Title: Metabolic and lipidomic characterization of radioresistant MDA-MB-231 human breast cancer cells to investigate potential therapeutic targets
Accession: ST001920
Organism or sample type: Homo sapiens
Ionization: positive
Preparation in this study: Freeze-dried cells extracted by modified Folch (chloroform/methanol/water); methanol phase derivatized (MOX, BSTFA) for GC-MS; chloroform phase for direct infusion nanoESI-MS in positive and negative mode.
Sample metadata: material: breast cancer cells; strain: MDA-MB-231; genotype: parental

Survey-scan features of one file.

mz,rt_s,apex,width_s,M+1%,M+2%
757.8,67,1.8e4,4,-,-
600.0,67,1.6e4,3,-,-
1036.1,67,2.9e4,22,-,-
805.3,67,2.5e4,1,-,-
703.5,67,2.4e4,12,-,-
895.5,67,2.2e4,1,-,-
733.1,67,2.1e4,3,-,-
579.7,67,1.9e4,5,-,-
704.5,67,2.3e4,2,-,-
1033.7,67,1.9e4,3,-,-
768.7,67,1.8e4,1,-,-
1156.4,67,1.7e4,1,-,-
594.3,67,2.8e4,6,-,-
1070.7,67,2.3e4,3,-,-
615.3,67,1.9e4,4,-,-
684.2,67,1.6e4,3,-,-
818.0,67,2.8e4,3,-,-
576.2,67,2.1e4,2,-,-
806.5,67,1.7e4,1,-,-
792.5,67,1.6e4,3,-,-
895.9,67,2.8e4,8,76,-
831.9,67,2.6e4,7,82,-
805.1,67,2.5e4,9,-,-
1036.1,67,2.3e4,1,-,-
706.7,67,2.3e4,4,64,-
625.2,67,2.0e4,1,-,-
734.0,67,1.8e4,0,-,-
614.4,67,1.8e4,4,-,-
752.4,67,1.8e4,0,-,-
671.3,67,1.7e4,5,-,-
611.8,67,2.3e4,4,-,-
796.9,67,2.3e4,1,-,-
1040.4,67,1.8e4,3,-,-
986.6,67,1.7e4,3,-,-
642.2,67,1.6e4,3,-,-
575.9,67,1.6e4,8,-,-
791.0,68,2.5e4,6,-,-
774.0,68,1.9e4,3,-,-
1069.7,68,1.9e4,4,-,-
1056.5,68,1.7e4,2,-,-
